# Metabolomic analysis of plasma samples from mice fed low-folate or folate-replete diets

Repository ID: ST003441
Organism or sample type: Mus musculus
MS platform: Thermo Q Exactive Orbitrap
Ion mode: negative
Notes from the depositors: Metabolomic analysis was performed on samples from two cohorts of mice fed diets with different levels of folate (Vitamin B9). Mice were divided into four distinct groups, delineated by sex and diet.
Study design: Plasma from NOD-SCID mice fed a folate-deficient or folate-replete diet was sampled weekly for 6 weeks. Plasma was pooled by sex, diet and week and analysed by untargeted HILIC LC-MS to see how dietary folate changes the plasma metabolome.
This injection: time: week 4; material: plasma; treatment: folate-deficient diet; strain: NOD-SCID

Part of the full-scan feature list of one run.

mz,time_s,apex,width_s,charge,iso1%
159.067,535,5.6e4,48,-,-
331.114,535,5.4e4,11,-,-
227.794,535,5.2e4,50,-,-
316.116,535,5.0e4,12,-,-
192.989,535,4.9e4,12,-,-
154.068,535,4.5e4,9,-,-
188.021,535,4.5e4,9,-,-
394.093,535,3.2e4,14,-,-
141.056,535,2.5e4,15,-,-
199.062,535,2.3e4,19,-,-
292.073,535,2.1e4,8,-,-
225.796,536,1.7e5,55,-,-
197.023,536,1.5e5,11,-,-
110.073,536,8.5e4,14,-,-
134.048,536,4.5e4,137,-,-
436.082,536,4.0e4,9,-,-
340.126,536,3.9e4,12,-,-
365.151,536,3.6e4,16,-,-
329.097,536,3.0e4,7,-,-
152.996,536,2.7e4,9,-,-
280.237,536,2.7e4,21,-,-
244.083,536,2.5e4,33,-,-
343.138,537,1.6e5,16,-,-
242.080,537,1.5e5,13,-,-
387.166,537,1.3e5,8,-,-
328.117,537,7.2e4,13,-,-
118.080,537,6.2e4,8,-,-
328.028,537,5.7e4,14,-,-
288.121,537,5.7e4,12,-,-
161.010,537,3.4e4,20,-,-
436.160,537,3.3e4,7,-,-
214.951,537,3.2e4,25,-,-
94.978,537,3.1e4,16,-,-
192.019,537,2.3e4,8,-,-
162.071,538,2.0e5,18,-,-
383.101,538,1.6e5,8,-,-
155.060,538,1.2e5,18,-,-
137.036,538,1.1e5,19,-,-
152.044,538,8.9e4,12,-,-
136.052,538,5.9e4,18,-,-
198.050,538,5.7e4,9,-,-
316.126,538,5.3e4,8,-,-
520.157,538,4.7e4,13,-,-
281.151,538,4.0e4,53,-,-
376.083,538,3.5e4,16,-,-
153.093,538,3.2e4,14,-,-
127.015,538,2.6e4,33,-,-
155.083,538,2.5e4,6,-,-
377.003,538,2.5e4,8,-,-
352.095,538,2.4e4,7,-,-
341.151,540,1.8e5,11,-,-
224.066,540,1.5e5,11,-,-
162.077,540,9.3e4,20,-,-
319.107,540,6.9e4,11,-,-
382.105,540,5.3e4,8,-,-
284.030,540,5.1e4,6,-,-
299.025,540,3.8e4,8,-,-
100.041,540,2.7e4,14,-,-
154.052,540,2.0e4,11,-,-
212.066,541,1.5e5,12,-,-
304.028,541,4.3e4,6,-,-
118.041,541,4.2e4,32,-,-
258.009,541,2.5e4,8,-,-
282.253,541,2.2e4,26,-,-
353.090,542,8.7e4,14,-,-
268.104,542,8.2e4,8,-,-
187.062,542,7.1e4,73,-,-
112.052,542,4.4e4,28,-,-
231.099,542,4.2e4,22,-,-
370.988,542,2.6e4,15,-,-
464.096,543,6.3e4,20,-,-
474.243,543,3.1e4,25,-,-
418.173,543,2.5e4,25,-,-
284.032,544,8.3e4,14,-,-
92.048,544,7.0e4,11,-,-
260.058,544,4.5e4,34,-,-
132.067,544,2.2e4,5,-,-
217.072,545,5.5e4,77,-,-
223.134,545,3.4e4,12,-,-
467.065,545,2.8e4,13,-,-
205.053,547,1.5e5,25,-,-
349.163,547,1.4e5,20,-,-
248.058,547,7.8e4,14,-,-
227.093,547,4.5e4,49,-,-
86.970,547,3.7e4,29,-,-
317.001,547,3.5e4,21,-,-
71.013,547,3.0e4,12,-,-
124.041,547,3.0e4,49,-,-
141.017,548,1.8e5,18,-,-
153.017,548,1.5e5,19,-,-
401.077,548,1.5e5,14,-,-
242.052,548,1.2e5,29,-,-
307.085,548,1.1e5,13,-,-
265.020,548,1.0e5,19,-,-
390.145,548,9.8e4,16,-,-
385.117,548,9.3e4,16,-,-
261.060,548,6.6e4,12,-,-
194.940,548,6.3e4,25,-,-
97.030,548,6.0e4,20,-,-
72.993,548,5.1e4,22,-,-
